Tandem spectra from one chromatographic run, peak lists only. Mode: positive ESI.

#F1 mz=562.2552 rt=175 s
strong (>30%): 217.117
medium (5-30%): 126.060 127.082 157.101 171.137 173.087 186.101 191.025 218.127 219.118 247.080 253.136 404.792 479.144

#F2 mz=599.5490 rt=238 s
strong (>30%): 599.546
medium (5-30%): 129.064 129.100 141.161 188.072 197.169 354.180 389.918 405.192 423.181 430.945 514.742 559.322 587.995

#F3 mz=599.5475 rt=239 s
strong (>30%): 599.546
medium (5-30%): 54.083 114.101 135.004 140.144 165.126 231.084 260.162 296.266 298.140 420.189 460.407 482.216 487.455

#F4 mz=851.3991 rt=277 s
strong (>30%): 437.190 438.196
medium (5-30%): 168.064 227.119 231.129 275.323 286.154 337.268 355.077 439.198 551.288 621.172 644.027 807.996

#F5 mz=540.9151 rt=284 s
strong (>30%): 352.949 354.946 379.032 381.030 540.916
medium (5-30%): 153.001 200.955 210.069 353.951 355.950 380.032 382.039 444.930 538.919

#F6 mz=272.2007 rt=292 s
strong (>30%): 159.069 172.075 184.074 272.200
medium (5-30%): 77.025 161.076 173.085 174.088 179.008 185.081 186.095 198.088 226.129 270.185

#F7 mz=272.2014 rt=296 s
strong (>30%): 159.067 184.076 272.201
medium (5-30%): 97.994 107.087 160.072 168.079 172.075 173.081 174.089 185.084 198.093 200.105 270.187

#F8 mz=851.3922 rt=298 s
strong (>30%): 437.193 438.195
medium (5-30%): 98.991 145.027 369.022 371.658 387.019 398.915 437.281 619.272 724.725 747.880 808.004 809.008

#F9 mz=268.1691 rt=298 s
strong (>30%): 159.069 172.076 184.075
medium (5-30%): 85.064 107.083 129.066 170.960 172.922 173.080 183.065 185.083 186.094 198.087 211.097

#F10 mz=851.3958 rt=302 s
strong (>30%): 437.193 438.197
medium (5-30%): 132.066 140.145 146.944 219.153 229.145 283.303 285.163 439.205 446.973 468.319 808.002 808.995

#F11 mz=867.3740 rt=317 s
strong (>30%): 437.190 453.164 454.170 455.163
medium (5-30%): 111.087 293.157 313.267 314.292 434.911 438.204 453.285 535.217 591.755 731.226

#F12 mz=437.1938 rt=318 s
strong (>30%): 303.117 437.189
medium (5-30%): 112.112 137.094 140.131 154.938 202.107 225.197 239.182 258.044 259.092 278.012 350.910 412.895

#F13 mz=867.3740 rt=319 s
strong (>30%): 453.166
medium (5-30%): 205.088 326.168 405.164 415.192 437.191 448.256 454.173 455.161 456.174 495.452 562.561 567.096 636.987

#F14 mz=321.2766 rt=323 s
strong (>30%): 209.150
medium (5-30%): 127.994 128.059 139.072 148.122 171.017 190.887 208.136 210.158 210.976 225.051 288.992 304.259 310.757

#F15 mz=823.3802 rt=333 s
strong (>30%): 437.193 438.200
medium (5-30%): 120.089 133.085 164.932 210.102 300.313 334.122 409.177 410.174 415.220 416.245 439.201 578.925

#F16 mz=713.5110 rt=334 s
strong (>30%): 299.306 300.313
medium (5-30%): 236.119 282.278 283.286 299.363 301.306 437.197 438.198
weak (<5%): 265.269 400.179 416.218 440.215 499.154

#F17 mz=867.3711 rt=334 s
strong (>30%): 453.166 454.172
medium (5-30%): 437.186 455.167 456.171 489.138
weak (<5%): 178.129 325.251 391.034 438.188 450.866 453.253 454.297 510.256

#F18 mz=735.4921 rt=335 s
strong (>30%): 437.192 438.197
medium (5-30%): 133.090 206.091 217.070 318.294 318.369 322.271 323.232 325.318 343.147 441.849 446.130 474.235

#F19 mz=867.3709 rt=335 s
strong (>30%): 453.167 454.170
medium (5-30%): 313.273 453.233 454.296 455.169 766.208
weak (<5%): 207.020 216.056 217.110 247.070 339.275 376.826 453.338

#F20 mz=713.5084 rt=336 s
strong (>30%): 299.303 437.194
medium (5-30%): 111.043 147.115 184.075 197.130 282.063 282.278 284.305 297.337 300.298 360.183 439.200 571.835

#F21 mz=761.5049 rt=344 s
strong (>30%): 437.194 438.198
medium (5-30%): 141.050 184.073 193.033 347.301 348.324 393.187 436.168 439.197 454.189 557.246 646.969 715.258

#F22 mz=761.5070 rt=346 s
strong (>30%): 437.192
medium (5-30%): 184.072 312.304 343.142 347.301 351.337 367.314 368.885 415.225 438.196 439.207 575.505 622.248 758.565

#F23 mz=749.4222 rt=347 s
strong (>30%): 437.193
medium (5-30%): 111.047 133.067 133.106 184.069 334.205 335.218 336.220 337.103 337.236 338.273 368.854 438.196 439.195

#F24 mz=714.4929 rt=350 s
strong (>30%): 282.278 437.193
medium (5-30%): 159.143 184.071 266.939 283.279 284.293 298.214 299.341 300.288 302.306 399.208 438.198 439.198

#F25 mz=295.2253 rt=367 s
strong (>30%): 184.077 185.083
medium (5-30%): 97.064 151.114 159.069 168.080 172.074 186.087 198.093 210.096
weak (<5%): 161.070 183.068 199.095 293.204

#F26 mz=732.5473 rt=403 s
strong (>30%): 184.074
medium (5-30%): 133.087 134.091 157.084 177.111 185.077 185.101 301.142 353.211 427.325 452.382 463.150 518.342 544.310

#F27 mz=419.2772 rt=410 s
strong (>30%): 419.278
medium (5-30%): 108.093 116.975 125.013 134.087 147.118 184.070 209.118 271.203 283.256 293.138 294.134 297.276 334.178

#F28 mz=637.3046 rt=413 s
strong (>30%): 525.181 581.244
medium (5-30%): 120.992 145.061 177.109 184.074 319.230 341.115 371.262 393.083 487.288 526.177 582.258 637.302

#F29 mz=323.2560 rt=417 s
strong (>30%): 111.079 121.101 122.103 139.109 153.029 186.220 187.089 191.143 191.176 198.114 213.156 244.061 293.221 321.325

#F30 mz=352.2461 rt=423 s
strong (>30%): 124.999 184.072 264.268
medium (5-30%): 127.004 133.062 172.079 179.144 184.008 185.074 191.112 233.131 265.269 266.205 297.793

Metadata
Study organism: Pseudomonas aeruginosa group
Mass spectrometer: maXis
Sample: setting: pH 7; material: sputum culture in artificial CF medium; health: cystic fibrosis
Dataset: WinCF pH Experiments
